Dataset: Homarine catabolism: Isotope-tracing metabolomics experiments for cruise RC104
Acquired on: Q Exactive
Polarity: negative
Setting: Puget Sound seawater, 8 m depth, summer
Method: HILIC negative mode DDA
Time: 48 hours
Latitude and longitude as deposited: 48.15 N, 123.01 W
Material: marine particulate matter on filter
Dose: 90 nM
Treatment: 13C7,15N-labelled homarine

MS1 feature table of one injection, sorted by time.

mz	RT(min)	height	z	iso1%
144.055	17.55	3.6e4	-	-
165.018	17.55	1.6e4	-	-
212.027	17.55	1.3e4	-	-
107.043	17.58	9.1e4	-	-
131.035	17.58	8.9e4	-	-
61.017	17.58	7.4e4	-	-
99.019	17.58	5.9e4	-	-
211.912	17.58	4.4e4	-	-
133.039	17.58	3.7e4	-	-
119.024	17.58	3.6e4	-	-
61.026	17.58	1.7e4	-	-
177.077	17.60	4.8e4	-	-
76.987	17.60	3.7e4	-	-
94.003	17.60	2.7e4	-	-
216.088	17.60	2.5e4	-	-
160.062	17.60	2.2e4	-	-
147.030	17.60	1.6e4	-	-
298.903	17.60	1.4e4	-	-
159.030	17.60	1.3e4	-	-
211.073	17.60	1.2e4	-	-
203.093	17.60	1.2e4	-	-
177.041	17.60	1.2e4	-	-
105.935	17.65	1.8e4	-	-
61.003	17.65	1.5e4	-	-
61.026	17.65	1.2e4	-	-
61.115	17.66	9.7e4	-	-
211.279	17.66	5.5e4	-	-
76.969	17.66	5.3e4	-	-
212.874	17.66	5.2e4	-	-
212.124	17.68	1.7e4	-	-
116.034	17.68	1.3e4	-	-
254.912	17.68	1.3e4	-	-
125.899	17.68	1.2e4	-	-
273.925	17.70	1.6e4	-	-
257.947	17.72	1.5e4	-	-
265.910	17.72	1.3e4	-	-
114.985	17.75	1.6e4	-	-
121.028	17.77	3.4e4	-	-
241.923	17.77	1.9e4	-	-
69.008	17.80	2.5e4	-	-
179.056	17.80	1.7e4	-	-
135.019	17.80	1.6e4	-	-
174.077	17.80	1.5e4	-	-
176.057	17.80	1.3e4	-	-
149.054	17.80	1.2e4	-	-
131.035	17.82	8.4e4	-	-
160.050	17.82	4.0e4	-	-
166.061	17.82	2.7e4	-	-
132.019	17.82	1.5e4	-	-
61.017	17.84	8.3e4	-	-
122.966	17.84	1.6e4	-	-
263.911	17.84	1.5e4	-	-
84.027	17.84	1.4e4	-	-
61.003	17.86	1.7e4	-	-
61.001	17.86	1.5e4	-	-
187.930	17.86	1.5e4	-	-
96.983	17.86	1.4e4	-	-
92.974	17.86	1.3e4	-	-
157.011	17.87	1.6e4	-	-
63.991	17.87	1.5e4	-	-
61.992	17.87	1.3e4	-	-
248.973	17.87	1.2e4	-	-
61.036	17.89	2.5e4	-	-
155.999	17.89	2.1e4	-	-
256.890	17.89	1.9e4	-	-
212.018	17.92	3.2e4	-	-
61.115	17.92	2.2e4	-	-
245.913	17.92	2.1e4	-	-
90.008	17.94	6.9e4	-	-
189.077	17.94	6.2e4	-	-
186.078	17.94	6.1e4	-	-
119.024	17.94	5.2e4	-	-
161.046	17.94	4.4e4	-	-
164.082	17.94	3.1e4	-	-
117.019	17.94	2.9e4	-	-
201.077	17.94	2.7e4	-	-
174.066	17.94	2.6e4	-	-
228.088	17.94	2.1e4	-	-
142.040	17.94	2.0e4	-	-
188.057	17.94	2.0e4	-	-
135.019	17.94	2.0e4	-	-
210.077	17.94	1.9e4	-	-
146.054	17.94	1.4e4	-	-
174.077	17.94	1.2e4	-	-
183.067	17.94	1.2e4	-	-
61.115	17.96	8.6e4	-	-
211.279	17.96	4.4e4	-	-
220.916	17.96	1.7e4	-	-
132.867	17.96	1.3e4	-	-
326.874	18.01	1.3e4	-	-
156.040	18.01	1.3e4	-	-
227.057	18.01	1.3e4	-	-
156.938	18.03	1.9e4	-	-
61.017	18.07	9.2e4	-	-
130.050	18.07	1.2e4	-	-
118.003	18.09	1.9e4	-	-
274.909	18.09	1.9e4	-	-
158.046	18.09	1.7e4	-	-
85.039	18.09	1.2e4	-	-
275.908	18.09	1.2e4	-	-
